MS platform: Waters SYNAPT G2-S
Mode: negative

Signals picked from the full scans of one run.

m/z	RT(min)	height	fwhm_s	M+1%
369.0887	1.61	1.2e5	10	-
417.1123	1.61	9.2e4	10	-
520.6957	1.61	8.0e4	40	-
490.0847	1.61	7.5e4	17	-
532.7981	1.61	6.5e4	29	-
294.0637	1.61	5.6e4	23	-
286.8016	1.61	5.1e4	93	-
402.9027	1.61	4.9e4	33	-
604.6866	1.61	4.4e4	23	-
211.0366	1.65	3.0e5	15	-
401.0843	1.65	2.6e5	8	-
203.9957	1.65	1.9e5	14	-
380.9194	1.65	1.1e5	23	-
240.0201	1.65	7.3e4	12	-
757.2439	1.65	6.6e4	16	-
519.0919	1.65	6.4e4	17	-
259.8383	1.65	6.4e4	23	-
468.7639	1.65	5.9e4	29	-
855.2068	1.65	5.3e4	8	-
618.6606	1.65	4.4e4	79	-
292.0481	1.65	3.6e4	21	-
344.8206	1.65	3.4e4	8	-
564.7377	1.65	3.2e4	10	-
383.7638	1.65	2.8e4	10	-
177.0764	1.68	2.4e5	6	-
394.9122	1.68	2.1e5	17	-
196.0291	1.68	1.5e5	15	-
200.0555	1.68	1.1e5	10	-
617.0646	1.68	9.8e4	10	-
232.0270	1.68	8.8e4	25	-
516.8379	1.68	6.4e4	40	-
265.0309	1.68	6.2e4	21	-
273.9496	1.68	3.8e4	21	-
446.0538	1.71	4.0e5	8	-
218.0112	1.71	3.6e5	9	-
187.0065	1.71	3.5e5	9	-
348.0876	1.71	1.8e5	17	-
378.9378	1.71	1.7e5	8	-
173.0916	1.71	1.6e5	13	-
135.0442	1.71	1.1e5	13	-
289.0008	1.71	9.7e4	11	-
215.0015	1.75	3.8e5	17	-
224.0574	1.75	3.5e5	11	-
219.0490	1.75	2.3e5	15	-
280.9738	1.75	1.5e5	13	-
343.1018	1.75	1.3e5	11	-
206.0472	1.75	1.1e5	11	-
206.9600	1.75	3.5e4	15	-
264.0531	1.79	4.5e5	9	-
437.0385	1.79	2.0e5	25	-
196.9244	1.79	5.3e4	74	-
142.0507	1.83	2.1e5	8	-
373.1119	1.83	1.6e5	11	-
188.0026	1.83	1.2e5	17	-
262.0001	1.83	1.2e5	10	-
235.0351	1.86	5.2e5	10	-
340.1023	1.86	3.5e5	12	-
262.9861	1.86	2.7e5	8	-
214.0704	1.86	7.8e4	10	-
459.0183	1.86	2.9e4	13	-
463.1007	1.89	4.8e5	8	24
221.0106	1.89	3.2e5	6	-
352.8282	1.89	1.5e5	61	-
369.0604	1.89	1.3e5	10	-
462.0874	1.89	9.8e4	8	-
414.8364	1.89	8.4e4	40	-
246.0061	1.89	7.1e4	21	-
186.0766	1.89	6.3e4	10	-
200.9365	1.89	3.9e4	23	-
494.8543	1.89	3.5e4	8	-
776.5610	1.89	2.5e4	8	-
830.1798	1.93	4.3e5	8	-
330.8426	1.93	3.4e5	101	-
732.2157	1.93	3.1e5	8	-
466.7669	1.93	2.2e5	101	-
218.8952	1.93	2.1e5	67	-
428.0945	1.93	2.1e5	8	-
348.8120	1.93	1.7e5	78	-
482.7408	1.93	1.4e5	36	-
330.1291	1.93	1.1e5	10	-
384.7705	1.93	1.0e5	40	-
259.8395	1.93	7.7e4	18	-
520.6882	1.93	6.8e4	63	-
354.8187	1.93	6.5e4	13	-
468.7589	1.93	6.2e4	59	-
277.0814	1.93	6.1e4	21	-
250.8463	1.93	6.0e4	10	-
436.8118	1.93	5.9e4	66	-
355.0610	1.93	5.8e4	29	-
332.8377	1.93	5.7e4	61	-
349.0715	1.93	5.5e4	15	-
592.7250	1.93	4.9e4	29	-
432.0670	1.93	4.5e4	8	-
440.0495	1.93	3.8e4	17	-
240.9993	1.93	3.8e4	19	-
345.1281	1.93	3.3e4	10	-
273.9964	1.93	2.6e4	10	-
337.0356	1.96	2.5e5	14	-
235.0817	1.96	2.1e5	12	-
338.0879	1.96	1.5e5	8	-
541.2012	1.96	1.4e5	13	-
217.9758	1.96	1.1e5	8	-
268.0412	1.96	9.2e4	14	-
516.0910	1.96	5.6e4	17	-
497.0633	1.96	5.3e4	8	-
303.0151	1.96	5.1e4	24	-
423.0756	1.96	4.1e4	14	-
351.1267	1.96	3.5e4	19	-
639.1660	2.00	1.9e5	12	-
168.8899	2.00	1.1e5	31	-
123.0448	2.00	1.0e5	8	-
148.0403	2.00	7.6e4	13	-
426.0364	2.00	6.5e4	15	-
267.0711	2.00	6.4e4	17	-
248.8468	2.03	3.3e5	78	-
198.0400	2.03	3.1e5	10	-
404.0488	2.03	2.9e5	11	-
218.0115	2.06	4.3e5	9	-
256.0318	2.06	3.4e5	7	-
295.9521	2.06	1.9e5	15	-
357.0789	2.06	1.3e5	13	-
371.0725	2.06	1.1e5	23	-
220.8872	2.06	3.3e4	25	-
361.9705	2.06	3.1e4	9	-
160.9511	2.06	2.4e4	12	-
403.0468	2.10	3.1e5	11	-
279.9893	2.10	1.8e5	11	-
409.0456	2.10	1.4e5	9	-
422.0529	2.10	9.6e4	15	-
159.0659	2.10	5.4e4	9	-
244.8486	2.10	2.6e4	54	-
220.0643	2.14	3.0e5	9	-
305.0798	2.14	3.0e5	15	21
347.0887	2.14	1.8e5	9	-
183.0647	2.14	1.8e5	9	-
297.0593	2.14	1.4e5	21	-
232.0295	2.14	1.1e5	13	-
289.0829	2.14	9.4e4	9	-
400.0877	2.14	9.0e4	9	-
405.0417	2.14	6.3e4	29	-
296.9618	2.14	4.4e4	19	-
231.0318	2.18	3.9e5	11	-
308.0397	2.18	3.4e5	11	-
332.9694	2.18	2.1e5	11	-
161.0437	2.18	2.0e5	11	-
154.9914	2.18	1.7e5	13	-
274.0016	2.18	1.7e5	6	-
437.9468	2.18	1.5e5	8	-
307.0106	2.18	1.4e5	10	-
324.0135	2.18	1.3e5	15	-
488.7465	2.18	1.2e5	53	-
348.9441	2.18	1.2e5	15	-
504.7171	2.18	9.5e4	53	-
462.8739	2.18	9.4e4	11	-
280.9902	2.18	6.5e4	15	-
396.8851	2.18	4.6e4	30	-
337.9932	2.18	4.4e4	10	-
867.3038	2.18	4.3e4	8	-
412.8589	2.18	4.0e4	9	-
624.6663	2.18	3.9e4	47	-
165.0181	2.18	2.3e4	11	-
239.8506	2.18	1.9e4	14	-
509.0722	2.21	4.1e5	8	23
411.1056	2.21	2.2e5	11	-
353.1054	2.21	1.4e5	10	-
469.1031	2.21	1.0e5	8	-
262.9757	2.21	8.5e4	15	-
278.0685	2.21	7.9e4	9	-
567.0709	2.21	7.6e4	10	-
175.0596	2.21	7.5e4	12	-
200.0009	2.21	6.0e4	15	-
660.9570	2.21	5.9e4	8	-
336.0757	2.21	5.1e4	15	-
721.2384	2.21	4.5e4	10	-
520.0580	2.21	4.3e4	8	-
440.8754	2.21	4.3e4	39	-
427.0441	2.21	3.8e4	19	-
276.0535	2.21	3.8e4	8	-
200.9352	2.21	3.6e4	58	-
489.1324	2.21	3.3e4	14	-
512.0637	2.21	3.1e4	13	-
230.9966	2.24	4.3e5	8	-
292.9908	2.24	3.3e5	8	-
229.0145	2.24	3.1e5	8	-
153.0185	2.24	2.7e5	8	-
217.0171	2.24	2.6e5	10	-
463.0118	2.24	1.6e5	12	-
313.0571	2.24	1.4e5	8	-
478.9831	2.24	1.3e5	12	-
234.9758	2.24	1.3e5	12	-
187.1073	2.24	9.7e4	10	-
254.9812	2.24	9.2e4	27	-
349.0671	2.24	8.7e4	10	-
317.0470	2.24	8.5e4	17	-
541.1836	2.24	5.9e4	17	-
602.0976	2.24	5.1e4	16	-
344.8186	2.24	4.8e4	39	-
354.8164	2.24	4.5e4	51	-
278.8787	2.24	3.6e4	8	-
242.8491	2.24	2.9e4	57	-
249.8414	2.24	2.4e4	39	-
312.8415	2.24	2.3e4	10	-
292.0972	2.28	9.3e4	14	-
172.0603	2.28	9.2e4	8	-
193.0326	2.28	8.2e4	21	-
351.0556	2.28	5.0e4	19	-
200.0913	2.28	4.2e4	21	-
428.0354	2.28	4.1e4	14	-
480.1394	2.28	3.6e4	21	-
294.0632	2.31	4.5e5	10	-
344.1431	2.31	3.8e5	10	17
284.0875	2.31	3.0e5	10	-
403.0414	2.31	2.2e5	8	-
267.0172	2.31	2.1e5	8	-
417.8858	2.31	1.7e5	17	-
303.9526	2.31	1.7e5	13	-
204.9803	2.31	1.5e5	8	-
218.0460	2.31	1.2e5	10	-
401.9128	2.31	1.2e5	15	-
306.9569	2.31	1.0e5	17	-
305.0397	2.31	9.5e4	10	-
470.0985	2.31	9.1e4	19	-
365.0432	2.31	6.1e4	18	-
331.9897	2.31	6.1e4	10	-
176.9171	2.31	5.1e4	15	-
418.8835	2.31	4.6e4	23	-
252.9962	2.31	3.5e4	13	-
475.1004	2.31	3.1e4	15	-
251.0534	2.31	2.6e4	12	-
240.8492	2.31	2.2e4	39	-
123.0503	2.35	4.3e5	10	-
221.0106	2.35	4.1e5	8	-
319.9145	2.35	3.4e5	13	-
227.0176	2.35	3.2e5	10	-
139.0392	2.35	2.5e5	8	-
131.0341	2.35	1.0e5	10	-
259.8372	2.35	8.1e4	48	-
138.0188	2.35	4.1e4	8	-
732.2091	2.38	2.3e5	11	32
830.1749	2.38	2.3e5	11	-
234.0421	2.38	1.3e5	11	-
158.0809	2.38	7.4e4	11	-
375.0234	2.38	6.0e4	14	-
415.0971	2.38	5.7e4	15	-
492.0945	2.38	5.1e4	13	-
286.0558	2.41	3.3e5	9	-
340.0127	2.41	2.1e5	11	-
174.0218	2.41	2.1e5	9	-
176.0373	2.41	1.8e5	9	-
156.0656	2.41	1.8e5	13	-
128.0347	2.41	1.8e5	9	-
148.0397	2.41	1.4e5	7	-
244.0809	2.41	1.0e5	15	-
175.0233	2.41	8.1e4	42	-
414.0199	2.41	7.9e4	11	-
162.0224	2.41	5.1e4	15	-
176.9215	2.41	5.1e4	17	-
161.0814	2.41	4.7e4	9	-
526.6988	2.41	2.5e4	39	-
626.6589	2.41	2.4e4	37	-
484.0755	2.45	2.5e5	15	-
380.9520	2.45	2.4e5	9	-
203.9968	2.45	2.3e5	9	-
279.0164	2.45	1.9e5	17	-
540.1707	2.45	1.7e5	19	-
151.0390	2.45	1.3e5	11	-
232.0242	2.45	1.3e5	13	-
179.0341	2.45	1.1e5	21	-
211.0271	2.45	9.7e4	9	-
163.0384	2.45	7.8e4	11	-
233.0837	2.45	6.2e4	9	-
241.9784	2.45	6.0e4	17	-
121.0289	2.45	3.6e4	9	-
418.8766	2.45	3.3e4	29	-
438.0433	2.45	2.6e4	17	-
424.8921	2.45	2.2e4	15	-
186.0761	2.49	4.0e5	11	-
261.1411	2.49	3.5e5	13	-
229.0161	2.49	2.9e5	13	-
303.0695	2.49	2.2e5	13	-
273.1064	2.49	1.2e5	13	-
333.0745	2.49	5.3e4	50	-
413.0870	2.49	4.6e4	17	-
337.0577	2.49	4.0e4	27	-
213.0038	2.49	3.0e4	15	-
203.0539	2.49	2.3e4	21	-
594.7154	2.49	2.2e4	27	-
467.0422	2.49	2.0e4	21	-
760.5846	2.49	1.8e4	13	-
165.0311	2.53	3.7e5	11	-
444.0395	2.53	3.1e5	15	-
347.0891	2.53	1.9e5	11	-
460.0148	2.53	1.5e5	11	-
264.0794	2.53	1.4e5	11	27
321.0693	2.53	9.3e4	13	-
407.0572	2.53	7.5e4	30	-
306.0785	2.53	7.0e4	11	-
414.8888	2.53	6.3e4	11	-
252.0093	2.53	5.1e4	14	-
293.0830	2.53	4.0e4	8	-
355.0658	2.53	3.7e4	13	-
342.9095	2.53	3.1e4	16	-
328.8096	2.53	3.1e4	49	-
706.2245	2.53	2.4e4	21	-
402.8978	2.53	2.3e4	16	-
372.0557	2.53	2.1e4	8	-
231.0796	2.56	1.2e5	13	-
153.0547	2.56	9.2e4	8	-
349.9868	2.56	8.7e4	13	-
410.0354	2.56	7.4e4	12	-
664.2190	2.56	7.2e4	19	33
236.9886	2.56	7.2e4	10	-
361.0688	2.56	5.4e4	11	-
298.9825	2.56	4.4e4	27	-
463.9219	2.56	3.7e4	8	-
178.9988	2.56	3.7e4	27	-
406.1315	2.56	3.7e4	8	-
196.0589	2.56	3.6e4	8	-
566.2535	2.56	3.6e4	11	-
413.0276	2.56	3.6e4	8	-
440.8701	2.56	3.5e4	34	-
284.9774	2.56	3.5e4	13	-
377.0998	2.56	2.7e4	14	-
330.0802	2.59	4.0e5	10	21
236.0575	2.59	2.1e5	12	-
334.0188	2.59	1.3e5	12	-
363.0841	2.59	9.7e4	12	-
274.0913	2.59	8.9e4	10	-
472.7782	2.59	7.7e4	24	-
243.8445	2.59	6.1e4	59	-
246.0962	2.59	5.5e4	19	-
208.9571	2.59	5.3e4	10	-
345.0378	2.59	5.1e4	16	-
545.1699	2.59	4.7e4	12	-
367.7885	2.59	4.1e4	57	-
412.0340	2.59	3.2e4	14	-
586.7110	2.59	2.9e4	25	-
428.8868	2.59	2.6e4	16	-
344.9181	2.59	2.4e4	12	-
588.6956	2.59	2.2e4	10	-
335.9986	2.59	2.2e4	8	-
252.8412	2.59	1.8e4	12	-
170.8882	2.59	1.8e4	18	-
225.0866	2.63	3.7e5	12	-
218.0118	2.63	2.3e5	12	-
167.0697	2.63	1.6e5	6	-
125.0237	2.63	1.3e5	6	-
196.8864	2.63	9.4e4	99	-
181.0962	2.63	5.0e4	10	-
278.8788	2.63	4.5e4	21	-
605.0937	2.63	3.4e4	10	-
124.0073	2.63	3.2e4	10	-
500.7042	2.63	2.6e4	39	-
386.7653	2.63	2.6e4	39	-
176.0305	2.63	2.5e4	12	-
493.8431	2.63	2.4e4	21	-
254.8534	2.63	2.4e4	12	-
245.0080	2.66	5.2e5	12	-
264.0522	2.66	2.3e5	8	-
366.0249	2.66	1.2e5	12	-
212.0014	2.66	9.0e4	8	-
498.7062	2.66	7.2e4	57	-
180.0327	2.66	5.8e4	8	-
188.9853	2.70	3.4e5	10	-
109.0288	2.70	3.4e5	8	-
247.8396	2.70	1.1e5	97	-
250.8447	2.70	6.3e4	45	-
180.9107	2.70	2.5e4	16	-
341.9002	2.70	2.2e4	14	-
744.6108	2.70	1.8e4	16	-
484.0847	2.73	3.5e5	11	24
297.0556	2.73	1.4e5	13	-
313.0545	2.73	1.4e5	11	-
168.8887	2.73	1.1e5	51	-
311.0860	2.73	7.4e4	13	-
338.8429	2.73	6.2e4	42	-
506.0654	2.73	5.5e4	8	-
236.9922	2.73	4.5e4	13	-
238.8903	2.73	4.2e4	59	-
374.8068	2.73	2.7e4	57	-
246.8514	2.73	2.5e4	46	-
510.7220	2.73	2.3e4	25	-
400.7343	2.73	2.1e4	16	-
245.8429	2.73	1.5e4	12	-
294.0254	2.76	4.0e5	7	-
200.0008	2.76	1.4e5	9	-
130.0864	2.76	1.3e5	9	-
270.8275	2.76	1.1e5	102	-
215.9966	2.76	1.1e5	9	-
254.9861	2.76	7.3e4	13	-
439.0528	2.76	6.6e4	9	-
409.0441	2.76	6.3e4	19	-
393.0122	2.76	5.9e4	15	-
292.0902	2.76	5.1e4	23	-
694.2278	2.76	4.6e4	19	-
370.7932	2.76	4.4e4	45	-
230.8444	2.76	3.5e4	57	-
390.7771	2.76	3.4e4	57	-
272.8269	2.76	3.2e4	54	-
184.0327	2.76	2.9e4	12	-
